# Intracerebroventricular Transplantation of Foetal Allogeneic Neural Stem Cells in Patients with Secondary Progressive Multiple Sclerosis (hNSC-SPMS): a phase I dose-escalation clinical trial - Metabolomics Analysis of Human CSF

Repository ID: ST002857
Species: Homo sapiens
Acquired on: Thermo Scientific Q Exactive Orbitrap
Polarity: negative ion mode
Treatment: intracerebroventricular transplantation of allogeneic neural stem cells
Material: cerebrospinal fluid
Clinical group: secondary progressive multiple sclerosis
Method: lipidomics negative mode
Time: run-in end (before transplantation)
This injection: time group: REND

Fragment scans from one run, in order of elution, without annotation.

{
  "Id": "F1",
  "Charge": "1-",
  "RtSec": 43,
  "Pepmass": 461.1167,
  "mz": [71.0206, 89.0414, 124.9879, 182.9561, 185.0664, 226.7674, 281.0160, 303.7246, 339.0027, 355.0357, 371.0659, 445.0889],
  "i": [4, 83, 5, 5, 4, 4, 31, 5, 13, 7, 100, 8]
}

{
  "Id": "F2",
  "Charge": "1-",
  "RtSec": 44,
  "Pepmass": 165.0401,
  "mz": [74.9892, 91.0206, 92.9999, 149.0086, 165.0400],
  "i": [5, 4, 7, 100, 15]
}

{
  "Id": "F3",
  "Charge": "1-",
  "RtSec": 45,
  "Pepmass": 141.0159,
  "mz": [59.0124],
  "i": [100]
}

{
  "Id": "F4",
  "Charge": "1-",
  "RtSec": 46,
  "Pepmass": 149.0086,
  "mz": [65.0131, 65.9972, 74.9893, 91.0288, 92.9999, 106.0398, 113.0658, 130.8598, 131.0607, 149.0085],
  "i": [20, 8, 8, 12, 8, 5, 5, 5, 9, 100]
}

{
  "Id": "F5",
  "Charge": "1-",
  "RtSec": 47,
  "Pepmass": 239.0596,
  "mz": [91.0208, 223.0281],
  "i": [9, 100]
}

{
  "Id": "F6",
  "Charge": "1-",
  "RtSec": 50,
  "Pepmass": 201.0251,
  "mz": [59.0124, 157.0345, 158.8916, 159.0130, 159.8926, 201.0251],
  "i": [100, 5, 5, 5, 3, 12]
}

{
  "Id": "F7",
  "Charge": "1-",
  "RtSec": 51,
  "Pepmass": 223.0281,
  "mz": [59.0123, 68.9500, 74.9893, 93.0000, 97.8666, 149.0081, 206.9966, 223.0280],
  "i": [3, 1, 4, 4, 1, 3, 4, 100]
}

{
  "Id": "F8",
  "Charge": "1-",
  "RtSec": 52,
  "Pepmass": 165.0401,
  "mz": [74.9893, 91.0206, 92.9999, 149.0085, 165.0400],
  "i": [5, 4, 6, 100, 15]
}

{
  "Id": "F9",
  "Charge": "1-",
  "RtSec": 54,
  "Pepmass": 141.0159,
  "mz": [59.0124],
  "i": [100]
}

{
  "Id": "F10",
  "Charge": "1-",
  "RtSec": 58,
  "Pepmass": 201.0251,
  "mz": [59.0124, 157.0346, 158.8925, 159.0142, 201.0250],
  "i": [100, 4, 5, 6, 14]
}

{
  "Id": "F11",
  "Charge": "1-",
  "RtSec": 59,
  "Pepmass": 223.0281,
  "mz": [59.0124, 74.9894, 93.0001, 149.0085, 206.9966, 223.0280],
  "i": [2, 4, 5, 3, 2, 100]
}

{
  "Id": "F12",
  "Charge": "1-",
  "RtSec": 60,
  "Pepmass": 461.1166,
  "mz": [89.0415, 151.0321, 281.0157, 282.9966, 290.1854, 339.0033, 339.2342, 355.0357, 371.0664, 442.8215, 445.0836, 455.1383, 461.1129],
  "i": [74, 4, 29, 6, 4, 12, 4, 8, 100, 5, 7, 5, 5]
}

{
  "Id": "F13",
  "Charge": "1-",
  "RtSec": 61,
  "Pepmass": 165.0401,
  "mz": [74.9893, 91.0206, 93.0000, 149.0085, 165.0398],
  "i": [5, 5, 7, 100, 15]
}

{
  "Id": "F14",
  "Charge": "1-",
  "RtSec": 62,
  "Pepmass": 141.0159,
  "mz": [59.0124],
  "i": [100]
}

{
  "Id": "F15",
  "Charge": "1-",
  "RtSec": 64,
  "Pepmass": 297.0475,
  "mz": [98.0192, 149.0088, 242.7765, 264.9841, 281.0161, 297.0483],
  "i": [9, 72, 11, 35, 28, 100]
}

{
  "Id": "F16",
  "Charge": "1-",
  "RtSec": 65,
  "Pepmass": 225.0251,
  "mz": [74.9895, 76.9863, 78.9995, 92.9997, 136.0488, 142.1510, 148.1062, 149.0084, 151.0055, 208.9758, 208.9940, 225.0252],
  "i": [2, 2, 1, 5, 1, 1, 1, 2, 4, 3, 3, 100]
}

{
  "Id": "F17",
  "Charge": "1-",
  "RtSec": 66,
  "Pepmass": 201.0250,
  "mz": [59.0124, 157.0348, 159.0140, 201.0249],
  "i": [100, 5, 6, 11]
}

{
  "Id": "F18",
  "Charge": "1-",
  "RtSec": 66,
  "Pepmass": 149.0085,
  "mz": [50.0448, 65.0131, 65.9971, 67.0288, 81.8819, 92.9999, 123.9811, 131.0603, 132.9574, 149.0085],
  "i": [4, 16, 13, 7, 5, 11, 5, 7, 5, 100]
}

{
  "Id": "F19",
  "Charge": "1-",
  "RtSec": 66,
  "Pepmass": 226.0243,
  "mz": [50.6161, 58.2974, 74.9893, 125.6996, 132.5443, 226.0257],
  "i": [2, 2, 2, 2, 2, 100]
}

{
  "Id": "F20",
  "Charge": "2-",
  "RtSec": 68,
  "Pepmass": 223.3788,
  "mz": [74.9893, 93.0000, 149.0085, 189.9986, 206.9969, 241.0388],
  "i": [100, 51, 69, 9, 46, 20]
}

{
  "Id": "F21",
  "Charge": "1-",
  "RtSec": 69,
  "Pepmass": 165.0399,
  "mz": [74.9893, 93.0000, 149.0086, 165.0400],
  "i": [6, 7, 100, 15]
}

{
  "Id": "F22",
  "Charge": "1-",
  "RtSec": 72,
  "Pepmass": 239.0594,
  "mz": [91.0207, 223.0280],
  "i": [11, 100]
}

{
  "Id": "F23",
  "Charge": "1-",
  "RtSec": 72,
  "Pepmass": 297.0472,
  "mz": [79.0335, 107.9532, 149.0086, 264.9846, 281.0164, 297.0474],
  "i": [10, 10, 94, 48, 23, 100]
}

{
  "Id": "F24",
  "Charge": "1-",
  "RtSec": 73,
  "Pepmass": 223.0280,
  "mz": [74.9894, 92.9999, 149.0085, 206.9967, 223.0280],
  "i": [5, 2, 4, 2, 100]
}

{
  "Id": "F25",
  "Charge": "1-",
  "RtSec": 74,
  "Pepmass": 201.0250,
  "mz": [59.0124, 157.0347, 158.8926, 159.0137, 201.0250],
  "i": [100, 6, 3, 6, 11]
}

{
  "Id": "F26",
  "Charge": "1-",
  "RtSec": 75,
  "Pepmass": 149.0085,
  "mz": [51.9315, 65.0131, 65.9973, 74.9892, 76.0489, 91.0289, 92.9998, 95.8729, 107.0612, 131.0606, 139.9979, 149.0085],
  "i": [3, 8, 7, 7, 4, 4, 9, 4, 5, 6, 4, 100]
}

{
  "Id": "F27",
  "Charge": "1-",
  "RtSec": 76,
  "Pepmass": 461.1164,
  "mz": [89.0414, 281.0156, 333.1009, 339.0037, 346.4233, 355.0347, 371.0197, 371.0667, 417.8849, 445.0864, 461.1173],
  "i": [81, 26, 4, 13, 5, 7, 5, 100, 4, 10, 6]
}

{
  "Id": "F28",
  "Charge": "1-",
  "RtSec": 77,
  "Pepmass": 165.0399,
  "mz": [74.9893, 91.0206, 92.9998, 149.0085, 165.0401],
  "i": [6, 6, 6, 100, 16]
}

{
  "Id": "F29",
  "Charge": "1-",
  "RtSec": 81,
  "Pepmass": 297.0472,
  "mz": [149.0084, 264.9840, 281.0158, 282.9931, 297.0472],
  "i": [66, 38, 37, 9, 100]
}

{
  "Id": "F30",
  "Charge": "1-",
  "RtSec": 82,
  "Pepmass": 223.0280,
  "mz": [74.9893, 92.9998, 149.0087, 206.9964, 223.0280],
  "i": [5, 2, 3, 2, 100]
}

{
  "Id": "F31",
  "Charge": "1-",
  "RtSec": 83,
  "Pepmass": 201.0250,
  "mz": [59.0124, 157.0345, 159.0141, 201.0252],
  "i": [100, 4, 6, 11]
}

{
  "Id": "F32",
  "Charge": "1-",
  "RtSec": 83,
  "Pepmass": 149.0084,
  "mz": [56.9672, 65.0130, 65.9970, 67.0287, 91.0284, 92.8711, 93.0002, 107.0602, 129.0055, 130.8639, 131.0606, 131.8238, 137.9328, 149.0086],
  "i": [4, 9, 7, 5, 5, 4, 11, 7, 4, 4, 5, 5, 4, 100]
}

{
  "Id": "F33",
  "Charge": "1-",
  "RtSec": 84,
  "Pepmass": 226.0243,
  "mz": [64.0738, 74.9891, 209.9762, 226.0257],
  "i": [2, 2, 3, 100]
}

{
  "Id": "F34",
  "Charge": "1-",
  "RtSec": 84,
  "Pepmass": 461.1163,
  "mz": [66.9053, 82.0803, 89.0414, 281.0162, 282.9950, 339.0043, 355.0352, 371.0664, 445.0828],
  "i": [4, 3, 85, 34, 9, 15, 5, 100, 12]
}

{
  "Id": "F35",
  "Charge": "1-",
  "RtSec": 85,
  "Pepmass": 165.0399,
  "mz": [74.9893, 91.0207, 93.0002, 149.0085, 165.0398],
  "i": [5, 5, 6, 100, 15]
}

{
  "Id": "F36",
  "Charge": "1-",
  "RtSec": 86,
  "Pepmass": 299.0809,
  "mz": [59.0124, 149.0087, 167.0195, 223.0281, 239.0589, 266.9628, 282.9940],
  "i": [100, 15, 5, 6, 12, 3, 23]
}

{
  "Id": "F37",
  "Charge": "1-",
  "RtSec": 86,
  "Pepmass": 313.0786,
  "mz": [74.9893, 89.0409, 91.0207, 92.9999, 223.0279],
  "i": [11, 5, 100, 12, 19]
}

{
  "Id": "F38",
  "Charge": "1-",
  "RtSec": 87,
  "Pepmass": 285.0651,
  "mz": [224.0289, 225.0250],
  "i": [8, 100]
}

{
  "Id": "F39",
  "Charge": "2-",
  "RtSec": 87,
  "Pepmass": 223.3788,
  "mz": [59.9657, 74.9893, 92.9999, 149.0086, 206.9970, 241.0386],
  "i": [9, 100, 58, 66, 44, 27]
}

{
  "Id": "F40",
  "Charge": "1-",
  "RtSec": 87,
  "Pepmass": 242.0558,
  "mz": [91.0206, 93.0177, 224.0285, 225.0250, 226.0259],
  "i": [5, 4, 37, 8, 100]
}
